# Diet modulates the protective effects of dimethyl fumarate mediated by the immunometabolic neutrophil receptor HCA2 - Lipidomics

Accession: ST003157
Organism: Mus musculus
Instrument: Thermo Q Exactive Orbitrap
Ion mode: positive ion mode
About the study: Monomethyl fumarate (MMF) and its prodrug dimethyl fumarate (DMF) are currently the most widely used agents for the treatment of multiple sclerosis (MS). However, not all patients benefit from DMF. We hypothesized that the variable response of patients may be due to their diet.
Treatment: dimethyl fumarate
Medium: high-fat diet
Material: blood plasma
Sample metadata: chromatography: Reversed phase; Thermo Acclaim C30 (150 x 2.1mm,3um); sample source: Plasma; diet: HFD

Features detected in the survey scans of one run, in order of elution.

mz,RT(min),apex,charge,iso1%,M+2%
884.577,13.42,2.7e5,-,-,-
857.640,13.42,2.4e5,1,67,-
912.648,13.42,2.3e5,1,56,-
942.697,13.47,1.3e6,1,70,21
641.588,13.47,8.3e5,1,48,11
1458.908,13.47,4.7e5,1,79,36
1475.933,13.47,3.2e5,1,75,-
1480.889,13.47,3.1e5,1,81,-
1337.870,13.47,2.4e5,1,80,-
1359.852,13.47,2.4e5,1,87,-
964.679,13.47,2.2e5,-,-,-
862.594,13.47,2.1e5,1,76,-
830.649,13.50,6.2e6,1,57,16
790.658,13.50,1.4e6,1,53,16
808.670,13.50,1.1e6,1,61,17
874.669,13.50,1.0e6,1,50,-
628.604,13.50,8.4e5,1,47,12
1496.923,13.50,2.8e5,1,84,-
1518.905,13.50,2.2e5,1,67,-
852.679,13.50,1.8e5,-,-,-
872.654,13.55,1.2e6,1,53,-
548.505,13.55,5.0e5,1,46,-
553.461,13.55,4.9e5,1,39,-
968.713,13.55,4.4e5,-,-,-
569.435,13.55,3.6e5,1,31,-
629.514,13.55,2.1e5,1,45,-
590.550,13.55,1.8e5,-,-,-
894.640,13.55,1.8e5,1,58,-
766.574,13.62,4.8e5,1,39,-
765.562,13.62,4.4e5,-,-,-
1040.580,13.62,2.9e5,-,-,-
886.594,13.64,2.8e5,1,49,-
689.534,13.64,2.6e5,1,45,-
703.550,13.64,2.3e5,1,44,-
908.577,13.64,2.2e5,1,44,-
1108.567,13.64,2.2e5,1,58,-
864.612,13.64,2.2e5,1,56,-
565.568,13.68,2.0e6,1,41,9
587.550,13.68,1.2e6,1,43,-
852.647,13.68,1.1e6,1,46,14
810.639,13.68,1.1e6,-,-,-
665.589,13.68,6.4e5,1,51,12
761.655,13.68,4.3e5,1,48,-
881.641,13.68,2.9e5,1,53,-
772.588,13.68,2.1e5,1,49,-
310.311,13.68,2.1e5,-,-,-
703.577,13.68,1.8e5,-,-,-
780.593,13.72,3.2e6,1,49,-
802.577,13.72,7.1e5,1,44,-
824.556,13.72,5.4e5,1,57,-
892.543,13.72,2.9e5,1,41,-
960.531,13.72,2.0e5,1,55,-
639.572,13.75,8.9e5,1,50,-
832.620,13.75,2.1e5,-,-,-
921.665,13.75,1.8e5,1,90,-
846.638,13.79,4.3e6,1,56,-
831.695,13.79,2.7e6,1,53,16
804.634,13.79,1.8e6,1,50,13
889.640,13.79,1.6e6,1,45,14
868.620,13.79,9.5e5,1,54,-
853.682,13.79,7.8e5,1,59,15
855.623,13.79,6.6e5,1,50,-
860.578,13.79,5.2e5,1,56,-
764.642,13.79,5.0e5,1,48,-
882.560,13.79,4.3e5,1,49,-
782.656,13.79,3.1e5,-,-,-
1093.603,13.79,2.7e5,1,44,-
690.507,13.79,2.4e5,-,-,-
602.588,13.79,2.1e5,-,-,-
718.575,13.79,2.0e5,1,44,-
361.274,13.79,1.7e5,-,-,-
1492.888,13.83,9.5e6,1,80,38
1487.934,13.83,7.4e6,1,81,38
1514.870,13.83,1.9e6,1,94,40
1582.858,13.83,9.1e5,1,80,37
1515.372,13.83,7.2e5,2,242,-
730.612,13.83,4.9e5,1,48,11
957.627,13.83,4.7e5,1,66,20
1452.897,13.83,4.6e5,1,97,60
986.718,13.83,4.2e5,1,53,-
756.592,13.83,4.0e5,1,54,-
1168.263,13.83,3.6e5,2,111,-
1025.616,13.83,3.5e5,1,52,-
1267.827,13.83,2.7e5,1,64,-
1572.830,13.83,2.5e5,1,85,79
1650.846,13.83,2.4e5,1,97,-
1718.833,13.83,2.1e5,1,89,-
836.918,13.83,1.9e5,2,98,-
768.930,13.89,1.4e6,2,87,-
835.667,13.89,8.5e5,1,41,-
1504.381,13.89,5.8e5,2,100,-
682.636,13.89,5.5e5,1,50,-
844.688,13.89,5.4e5,1,47,-
964.731,13.89,3.7e5,1,55,-
1599.846,13.89,2.5e5,1,85,35
1526.364,13.89,2.0e5,-,-,-
1197.798,13.93,2.4e5,1,61,-
918.695,13.93,2.3e5,1,56,-
944.712,13.93,2.0e5,1,57,-
756.627,13.96,3.8e5,1,44,-
649.518,13.96,2.0e5,1,40,-
776.618,13.99,3.0e6,1,49,12
805.681,13.99,2.2e6,1,54,15
667.529,13.99,1.4e6,1,49,14
1010.724,13.99,8.9e5,1,68,31
827.663,13.99,8.4e5,1,38,-
798.600,13.99,5.4e5,1,50,-
662.573,13.99,3.4e5,-,-,-
591.572,13.99,3.1e5,1,45,-
892.544,13.99,2.6e5,-,-,-
629.513,13.99,1.9e5,-,-,-
895.651,13.99,1.7e5,-,-,-
693.544,14.02,2.3e6,1,48,11
874.670,14.02,1.3e6,1,56,-
829.682,14.02,8.8e5,1,58,-
830.607,14.02,7.0e5,1,59,-
688.589,14.02,6.0e5,1,53,13
671.563,14.02,3.6e5,1,46,-
1502.935,14.02,3.2e5,1,76,30
896.653,14.02,3.2e5,1,53,-
782.601,14.02,3.0e5,-,-,-
1519.964,14.02,2.8e5,1,100,43
1524.916,14.02,2.4e5,1,84,36
533.457,14.02,2.3e5,-,-,-
667.604,14.02,2.3e5,1,53,-
709.518,14.02,2.2e5,1,44,-
826.660,14.06,9.2e5,-,-,-
768.592,14.10,5.3e5,1,47,-
656.620,14.10,4.1e5,1,49,-
931.613,14.10,3.0e5,1,50,-
795.637,14.13,3.4e6,1,49,13
863.628,14.13,8.0e5,-,-,-
999.601,14.13,2.2e5,1,48,-
864.650,14.18,3.1e6,1,59,-
824.616,14.18,1.6e6,1,47,-
842.656,14.18,6.4e5,-,-,-
506.530,14.18,6.1e5,1,36,-
886.631,14.18,4.8e5,1,65,-
892.603,14.18,3.7e5,1,68,-
786.638,14.18,3.3e5,-,-,-
809.680,14.18,2.2e5,1,55,-
802.633,14.22,9.6e6,1,49,-
804.591,14.22,4.8e6,1,49,-
848.557,14.22,8.0e5,1,54,-
825.686,14.22,7.4e5,1,67,17
827.575,14.22,5.7e5,-,-,-
916.542,14.22,3.8e5,1,57,18
663.573,14.22,3.4e5,1,53,-
984.530,14.22,3.0e5,1,62,-
1171.782,14.22,2.4e5,1,63,29
1295.367,14.22,2.0e5,1,121,81
1149.800,14.22,1.7e5,-,-,-
1052.518,14.22,1.7e5,1,65,-
866.663,14.26,9.8e6,1,59,17
848.653,14.26,8.7e6,1,55,-
870.635,14.26,1.6e6,1,56,-
888.645,14.26,1.5e6,-,-,-
862.593,14.26,5.9e5,1,29,-
857.638,14.26,5.5e5,1,50,17
884.575,14.26,5.1e5,1,48,-
956.633,14.26,4.9e5,-,-,-
890.653,14.26,3.0e5,-,-,-
938.622,14.26,2.6e5,1,49,26
952.564,14.26,2.2e5,1,41,-
1020.550,14.26,1.8e5,1,66,-
818.646,14.29,1.9e6,1,51,13
831.696,14.29,6.8e5,1,50,-
840.611,14.29,5.6e5,1,49,-
968.711,14.29,4.7e5,1,72,-
778.656,14.29,4.5e5,1,48,-
878.660,14.29,3.7e5,1,62,-
815.215,14.29,2.0e5,-,-,-
616.603,14.29,1.9e5,-,-,-
828.692,14.33,9.0e5,-,-,-
666.639,14.33,8.5e5,1,50,-
803.665,14.33,5.2e5,1,58,-
900.683,14.33,5.1e5,1,50,21
874.265,14.33,4.6e5,1,83,-
1181.826,14.33,2.9e5,1,52,-
796.668,14.33,2.6e5,-,-,-
873.267,14.33,2.4e5,-,-,-
1203.808,14.33,2.4e5,1,92,-
648.629,14.33,2.2e5,-,-,-
936.704,14.33,2.1e5,-,-,-
822.636,14.38,9.6e6,1,48,-
1177.783,14.38,2.5e5,1,85,-
569.432,14.42,9.7e6,1,38,9
782.605,14.42,8.5e6,1,49,12
531.477,14.42,8.4e6,1,38,8
1078.973,14.42,8.3e6,1,79,32
1083.929,14.42,4.8e6,1,76,32
641.587,14.42,2.3e6,1,47,13
826.571,14.42,1.4e6,-,-,-
844.618,14.42,1.1e6,1,55,-
535.472,14.42,8.2e5,1,45,-
479.409,14.42,8.0e5,-,-,-
492.441,14.42,7.5e5,1,30,-
685.551,14.42,5.5e5,1,40,-
832.621,14.42,5.5e5,1,53,-
894.555,14.42,5.1e5,1,44,-
